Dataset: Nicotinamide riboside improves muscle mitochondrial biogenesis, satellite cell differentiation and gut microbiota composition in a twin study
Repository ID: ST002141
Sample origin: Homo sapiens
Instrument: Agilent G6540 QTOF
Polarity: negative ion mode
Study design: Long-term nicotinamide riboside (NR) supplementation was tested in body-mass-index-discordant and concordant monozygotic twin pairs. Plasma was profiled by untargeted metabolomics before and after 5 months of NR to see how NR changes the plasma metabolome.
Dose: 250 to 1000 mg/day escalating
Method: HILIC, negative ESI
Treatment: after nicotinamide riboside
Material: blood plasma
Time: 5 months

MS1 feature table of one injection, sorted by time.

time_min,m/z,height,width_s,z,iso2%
4.89,292.988,8.5e2,11,-,-
4.89,370.997,8.4e2,4,-,-
4.90,544.997,9.1e2,20,-,-
4.90,428.998,9.0e2,7,-,-
4.90,606.997,8.7e2,12,-,-
4.90,274.994,8.5e2,16,-,-
4.91,404.994,9.7e2,17,-,-
4.92,468.990,9.7e2,17,-,-
4.92,541.001,9.3e2,7,-,-
4.92,436.991,9.2e2,20,-,-
4.92,570.995,9.2e2,18,-,-
4.93,338.993,1.1e3,4,-,-
4.93,324.985,1.0e3,7,-,-
4.93,392.981,9.0e2,5,-,-
4.93,564.999,9.0e2,12,-,-
4.93,266.989,8.5e2,12,-,-
4.93,504.997,8.3e2,13,-,-
4.94,304.989,1.1e3,4,-,-
4.94,514.996,1.0e3,11,-,-
4.94,423.001,9.2e2,3,-,-
4.94,566.990,8.4e2,5,-,-
4.94,569.004,8.4e2,13,-,-
4.95,502.992,1.0e3,12,-,-
4.95,402.996,8.5e2,17,-,-
4.96,256.989,1.2e3,7,-,-
4.97,536.996,1.2e3,12,-,-
4.97,280.986,1.1e3,10,-,-
4.97,452.996,9.9e2,4,-,-
4.98,615.007,8.3e2,6,-,-
4.99,422.995,9.1e2,13,-,-
4.99,558.992,8.8e2,18,-,-
4.99,442.993,8.3e2,7,-,-
5.00,378.995,1.1e3,9,-,-
5.00,464.999,9.6e2,28,-,-
5.00,600.997,8.8e2,24,-,-
5.00,755.000,8.3e2,14,-,-
5.01,324.993,1.3e3,26,-,-
5.01,358.995,1.2e3,26,-,-
5.01,420.996,1.2e3,27,-,-
5.01,440.992,1.1e3,15,-,-
5.01,332.998,1.0e3,9,-,-
5.01,206.104,1.0e3,2,-,-
5.01,250.994,9.6e2,12,-,-
5.01,595.002,9.5e2,9,-,-
5.01,487.002,9.4e2,14,-,-
5.01,617.006,9.3e2,12,-,-
5.01,670.998,9.0e2,19,-,-
5.01,644.990,8.9e2,9,-,-
5.01,506.995,8.5e2,22,-,-
5.02,408.992,1.3e3,10,-,-
5.02,394.983,1.1e3,17,-,-
5.02,568.989,1.1e3,8,-,-
5.02,523.000,1.1e3,13,-,-
5.02,711.000,9.9e2,8,-,-
5.02,226.994,9.8e2,8,-,-
5.02,518.990,9.6e2,5,-,-
5.02,602.998,9.3e2,32,-,-
5.02,560.996,9.2e2,17,-,-
5.02,565.005,9.2e2,11,-,-
5.02,384.938,9.2e2,7,-,-
5.02,466.994,8.9e2,6,-,-
5.02,524.991,8.7e2,17,-,-
5.02,727.004,8.6e2,5,-,-
5.02,448.999,8.5e2,10,-,-
5.02,701.007,8.4e2,11,-,-
5.02,656.998,8.4e2,23,-,-
5.02,633.003,8.3e2,4,-,-
5.03,444.988,1.1e3,23,-,-
5.03,540.992,1.0e3,5,-,-
5.03,630.996,1.0e3,12,-,-
5.03,526.989,9.1e2,4,-,-
5.03,330.973,9.1e2,3,-,-
5.03,446.990,9.0e2,6,-,-
5.03,534.996,8.6e2,22,-,-
5.03,531.001,8.5e2,6,-,-
5.03,546.998,8.3e2,8,-,-
5.04,484.997,9.8e2,10,-,-
5.04,504.997,9.0e2,6,-,-
5.04,520.997,8.6e2,23,-,-
5.04,405.003,8.3e2,6,-,-
5.05,414.995,9.4e2,13,-,-
5.05,384.933,9.1e2,5,-,-
5.06,322.993,1.0e3,17,-,-
5.06,408.995,8.4e2,2,-,-
5.07,456.992,9.1e2,18,-,-
5.07,648.999,8.5e2,10,-,-
5.08,655.004,8.6e2,7,-,-
5.08,746.997,8.5e2,22,-,-
5.09,300.991,1.1e3,4,-,-
5.10,683.002,9.8e2,16,-,-
5.10,412.997,9.4e2,15,-,-
5.10,438.992,9.0e2,17,-,-
5.11,322.996,9.7e2,18,-,-
5.11,134.865,8.4e2,16,-,-
5.12,555.001,1.1e3,10,-,-
5.12,564.993,9.7e2,4,-,-
5.12,480.993,9.3e2,22,-,-
5.13,574.996,9.1e2,10,-,-
5.13,304.988,8.9e2,5,-,-
5.13,544.990,8.7e2,4,-,-
5.13,779.004,8.3e2,13,-,-
5.14,342.985,9.4e2,8,-,-
5.14,383.000,9.1e2,3,-,-
5.14,601.000,8.9e2,7,-,-
5.14,318.984,8.5e2,6,-,-
5.15,386.991,1.0e3,10,-,-
5.15,436.997,9.6e2,13,-,-
5.15,485.001,9.2e2,13,-,-
5.15,154.974,9.1e2,12,-,-
5.15,503.000,8.8e2,17,-,-
5.15,697.005,8.7e2,15,-,-
5.15,579.002,8.3e2,23,-,-
5.16,291.004,1.0e3,14,-,-
5.16,384.990,1.0e3,7,-,-
5.16,715.001,8.8e2,15,-,-
5.16,240.992,8.4e2,15,-,-
5.17,508.987,1.1e3,5,-,-
5.17,582.993,1.0e3,10,-,-
5.17,286.984,9.7e2,5,-,-
5.17,306.994,8.9e2,8,-,-
5.17,549.000,8.8e2,8,-,-
5.18,514.998,1.1e3,23,-,-
5.18,482.996,1.0e3,28,-,-
5.18,318.992,9.7e2,6,-,-
5.18,524.996,8.8e2,12,-,-
5.18,530.993,8.5e2,10,-,-
5.19,180.988,1.2e3,32,-,-
5.19,376.991,1.2e3,27,-,-
5.19,449.001,1.0e3,13,-,-
5.19,458.989,1.0e3,12,-,-
5.19,258.999,9.6e2,13,-,-
5.19,386.998,9.5e2,7,-,-
5.19,348.994,8.5e2,29,-,-
5.19,412.988,8.3e2,6,-,-
5.19,537.004,8.3e2,6,-,-
5.19,677.002,8.3e2,17,-,-
5.20,423.002,1.2e3,11,-,-
5.20,354.989,9.4e2,6,-,-
5.20,454.999,9.2e2,25,-,-
5.20,565.002,8.5e2,6,-,-
5.20,466.997,8.4e2,11,-,-
5.20,654.996,8.3e2,32,-,-
5.21,450.996,1.3e3,13,-,-
5.21,292.990,1.1e3,7,-,-
5.21,624.999,9.8e2,34,-,-
5.21,647.000,9.4e2,20,-,-
5.21,486.996,9.1e2,9,-,-
5.21,597.004,8.8e2,13,-,-
5.21,384.935,8.7e2,19,-,-
5.21,289.000,8.5e2,10,-,-
5.22,468.993,1.2e3,20,-,-
5.22,304.990,1.2e3,5,-,-
5.22,284.997,1.1e3,9,-,-
5.22,470.994,1.1e3,54,-,-
5.22,398.990,9.3e2,5,-,-
5.22,474.994,9.0e2,15,-,-
5.22,478.990,8.7e2,8,-,-
5.23,605.000,1.1e3,31,-,-
5.23,314.989,1.1e3,10,-,-
5.23,380.994,1.1e3,7,-,-
5.23,250.995,1.0e3,7,-,-
5.23,572.997,1.0e3,32,-,-
5.23,518.991,9.5e2,6,-,-
5.23,528.999,9.4e2,50,-,-
5.23,800.997,9.2e2,22,-,-
5.23,552.996,8.4e2,4,-,-
5.24,637.000,1.1e3,61,-,-
5.24,336.992,1.1e3,39,-,-
5.24,648.998,9.3e2,13,-,-
5.24,212.988,8.6e2,4,-,-
5.24,663.002,8.5e2,28,-,-
5.24,424.991,8.3e2,7,-,-
5.25,551.001,1.2e3,17,-,-
5.25,248.055,1.2e3,2,-,-
5.25,542.998,1.0e3,22,-,-
5.25,382.996,9.8e2,15,-,-
5.25,406.991,9.5e2,10,-,-
5.25,743.011,9.5e2,9,-,-
5.25,280.988,9.2e2,6,-,-
5.25,619.001,9.1e2,25,-,-
5.25,731.002,8.7e2,40,-,-
5.25,713.005,8.3e2,4,-,-
5.26,561.002,1.2e3,7,-,-
5.26,286.993,1.0e3,19,-,-
5.26,402.997,9.8e2,37,-,-
5.26,614.999,9.7e2,34,-,-
5.26,242.988,9.6e2,28,-,-
5.26,617.001,9.5e2,20,-,-
5.26,296.998,9.2e2,15,-,-
5.26,476.999,9.1e2,8,-,-
5.26,684.996,9.0e2,9,-,-
5.26,499.000,9.0e2,17,-,-
5.26,284.995,8.4e2,20,-,-
5.27,362.994,1.1e3,22,-,-
5.27,300.995,1.1e3,28,-,-
5.27,370.999,1.1e3,20,-,-
5.27,494.986,9.4e2,3,-,-
5.27,554.995,9.2e2,4,-,-
5.27,577.001,8.6e2,12,-,-
5.28,432.996,1.1e3,29,-,-
5.28,400.997,1.1e3,10,-,-
5.28,501.000,9.5e2,6,-,-
5.28,316.998,9.4e2,7,-,-
5.28,558.998,9.3e2,28,-,-
5.28,354.995,9.3e2,6,-,-
5.28,415.003,8.9e2,6,-,-
5.28,644.991,8.4e2,10,-,-
5.29,316.948,1.2e3,29,-,-
5.29,350.995,1.1e3,26,-,-
5.29,664.999,1.1e3,13,-,-
5.29,396.992,1.1e3,9,-,-
5.29,334.993,1.0e3,22,-,-
5.29,488.998,1.0e3,7,-,-
5.29,500.994,9.8e2,19,-,-
5.29,606.999,9.8e2,15,-,-
5.29,170.988,9.5e2,9,-,-
5.29,531.000,9.0e2,6,-,-
5.29,654.997,8.7e2,22,-,-
5.29,590.995,8.3e2,33,-,-
5.31,131.035,1.2e3,12,-,-
5.31,526.998,1.1e3,46,-,-
5.31,630.999,9.2e2,29,-,-
5.31,487.002,8.5e2,5,-,-
5.32,368.992,1.3e3,50,-,-
5.32,262.993,1.3e3,9,-,-
5.32,727.005,1.0e3,13,-,-
5.32,568.995,1.0e3,13,-,-
5.32,581.002,1.0e3,18,-,-
5.32,499.001,1.0e3,13,-,-
5.32,436.992,1.0e3,12,-,-
5.32,330.990,9.6e2,4,-,-
5.32,847.005,8.5e2,9,-,-
5.33,258.999,1.3e3,13,-,-
5.33,394.987,1.3e3,13,-,-
5.33,490.994,1.2e3,25,-,-
5.33,458.996,1.1e3,16,-,-
5.33,571.000,1.1e3,29,-,-
5.33,240.990,1.1e3,7,-,-
5.33,506.996,1.1e3,26,-,-
5.33,455.002,1.0e3,8,-,-
5.33,586.999,1.0e3,20,-,-
5.33,426.993,9.4e2,11,-,-
5.33,666.999,9.3e2,23,-,-
5.33,717.005,9.2e2,13,-,-
5.33,480.993,9.0e2,24,-,-
5.33,544.989,8.7e2,4,-,-
5.33,467.001,8.7e2,7,-,-
5.34,418.994,1.3e3,31,-,-
5.34,149.045,1.2e3,12,-,-
5.34,314.994,1.2e3,7,-,-
5.34,538.994,1.0e3,26,-,-
5.34,633.003,1.0e3,23,-,-
5.34,384.997,1.0e3,13,-,-
5.34,815.002,8.7e2,6,-,-
5.34,801.006,8.7e2,12,-,-
5.34,398.997,8.6e2,9,-,-
5.35,386.992,1.3e3,14,-,-
5.35,536.996,9.6e2,11,-,-
5.35,406.997,9.4e2,5,-,-
5.35,218.033,9.0e2,19,-,-
5.35,168.990,8.9e2,23,-,-
5.36,644.980,1.1e3,8,-,-
5.36,505.001,1.1e3,23,-,-
5.36,343.045,1.1e3,19,-,-
5.36,672.997,9.3e2,42,-,-
5.36,476.990,9.0e2,29,-,-
5.37,435.002,1.1e3,5,-,-
5.37,580.995,1.0e3,31,-,-
5.37,428.999,8.8e2,24,-,-
5.37,575.000,8.5e2,23,-,-
5.37,709.003,8.3e2,19,-,-
5.38,344.986,1.3e3,6,-,-
5.38,192.991,1.3e3,19,-,-
5.38,334.997,1.1e3,11,-,-
5.38,464.996,1.0e3,20,-,-
5.38,107.035,1.0e3,17,-,-
5.38,280.986,8.9e2,4,-,-
5.39,400.999,1.1e3,13,-,-
5.39,250.993,9.8e2,12,-,-
5.39,254.990,9.7e2,23,-,-
5.39,582.999,9.5e2,18,-,-
5.39,620.996,9.0e2,21,-,-
5.39,584.997,9.0e2,42,-,-
5.39,681.003,8.8e2,14,-,-
5.39,729.005,8.5e2,32,-,-
5.39,669.001,8.5e2,19,-,-
5.39,787.003,8.5e2,19,-,-
5.39,338.996,8.4e2,4,-,-
5.39,600.999,8.3e2,8,-,-
5.40,458.990,1.3e3,15,-,-
5.40,472.998,1.2e3,29,-,-
5.40,352.997,1.1e3,14,-,-
5.40,416.995,1.0e3,32,-,-
5.40,627.004,1.0e3,13,-,-
5.40,430.997,9.9e2,16,-,-
5.40,597.003,9.4e2,13,-,-
5.40,622.997,8.9e2,28,-,-
5.40,498.992,8.3e2,5,-,-
5.41,306.999,1.3e3,18,-,-
5.41,540.995,1.1e3,32,-,-
5.41,522.997,1.1e3,53,-,-
5.41,641.000,1.0e3,6,-,-
5.41,298.996,8.8e2,8,-,-
5.41,283.002,8.6e2,6,-,-
5.41,653.002,8.3e2,20,-,-
5.42,562.998,1.1e3,21,-,-
5.42,594.990,1.1e3,14,-,-
5.42,262.994,1.0e3,10,-,-
5.42,421.006,9.6e2,5,-,-
5.42,307.083,9.4e2,13,-,-
5.42,373.000,9.4e2,6,-,-
5.42,468.999,8.9e2,13,-,-
5.42,557.002,8.5e2,15,-,-
5.43,468.991,1.2e3,5,-,-
5.43,423.002,1.1e3,13,-,-
5.43,502.994,1.1e3,26,-,-
5.43,508.994,1.0e3,10,-,-
5.43,476.998,1.0e3,5,-,-
5.43,639.003,9.6e2,23,-,-
5.43,424.993,9.2e2,21,-,-
5.43,479.000,9.0e2,22,-,-
5.44,550.997,1.1e3,9,-,-
5.44,482.995,1.0e3,23,-,-
5.44,434.995,9.9e2,14,-,-
5.44,547.003,9.8e2,12,-,-
5.44,521.002,9.7e2,9,-,-
5.44,455.004,9.5e2,6,-,-
5.44,406.995,9.4e2,8,-,-
5.44,304.998,9.4e2,7,-,-
5.44,350.990,9.0e2,6,-,-
5.44,500.995,8.9e2,20,-,-
5.44,280.982,8.4e2,4,-,-
5.44,102.956,8.4e2,30,-,-
5.45,589.001,1.1e3,6,-,-
5.45,118.993,1.1e3,18,-,-
5.45,388.996,1.1e3,21,-,-
5.45,176.998,1.0e3,21,-,-
5.45,449.001,1.0e3,13,-,-
5.45,487.004,9.9e2,6,-,-
5.45,456.993,9.8e2,6,-,-
5.45,606.998,9.3e2,4,-,-
5.45,601.007,8.4e2,8,-,-
5.46,496.994,1.1e3,11,-,-
5.46,447.000,1.1e3,9,-,-
5.46,291.004,1.1e3,6,-,-
5.46,757.001,9.5e2,6,-,-
5.46,426.988,9.2e2,13,-,-
5.46,462.990,8.9e2,9,-,-
5.47,324.991,1.2e3,3,-,-
5.47,555.000,9.4e2,35,-,-
5.48,598.998,9.0e2,61,-,-
5.48,530.994,8.7e2,15,-,-
5.49,454.996,9.2e2,10,-,-
5.50,629.006,8.3e2,10,-,-
5.51,815.012,8.9e2,6,-,-
5.51,632.993,8.4e2,12,-,-
5.52,259.983,1.3e3,2,-,-
5.52,338.995,1.2e3,6,-,-
5.52,837.014,9.5e2,6,-,-
5.52,394.982,9.2e2,10,-,-
5.53,390.997,1.1e3,26,-,-
5.53,298.993,1.0e3,3,-,-
5.53,191.994,8.8e2,5,-,-
5.53,408.988,8.8e2,7,-,-
5.54,453.002,8.8e2,9,-,-
5.55,326.995,1.2e3,4,-,-
5.55,436.999,8.3e2,4,-,-
5.57,318.990,8.4e2,11,-,-
5.62,368.986,1.0e3,6,-,-
5.64,180.976,1.2e3,4,-,-
5.66,713.001,8.7e2,9,-,-
5.66,340.995,8.4e2,3,-,-
5.67,306.998,1.1e3,11,-,-
5.67,606.999,8.3e2,14,-,-
5.68,382.998,1.0e3,33,-,-
5.69,418.993,9.7e2,14,-,-
5.69,466.995,8.5e2,15,-,-
5.69,546.997,8.4e2,15,-,-
5.69,583.003,8.3e2,11,-,-
5.70,719.000,9.2e2,29,-,-
5.70,341.003,9.1e2,4,-,-
5.70,437.000,8.6e2,6,-,-
5.70,587.001,8.3e2,58,-,-
5.71,506.989,1.1e3,11,-,-
5.71,384.991,8.4e2,7,-,-
5.72,344.986,1.1e3,22,-,-
5.72,572.998,1.0e3,10,-,-
5.72,530.992,9.1e2,4,-,-
5.72,342.989,8.4e2,20,-,-
5.73,318.987,1.1e3,6,-,-
5.73,605.002,1.0e3,62,-,-
5.73,226.995,9.6e2,7,-,-
5.73,629.004,9.5e2,6,-,-
5.73,658.999,9.2e2,18,-,-
5.73,464.998,9.0e2,9,-,-
5.73,274.995,8.5e2,7,-,-
5.74,350.992,1.2e3,25,-,-
5.74,456.992,8.6e2,7,-,-
5.75,512.996,9.2e2,10,-,-
5.75,434.995,8.8e2,8,-,-
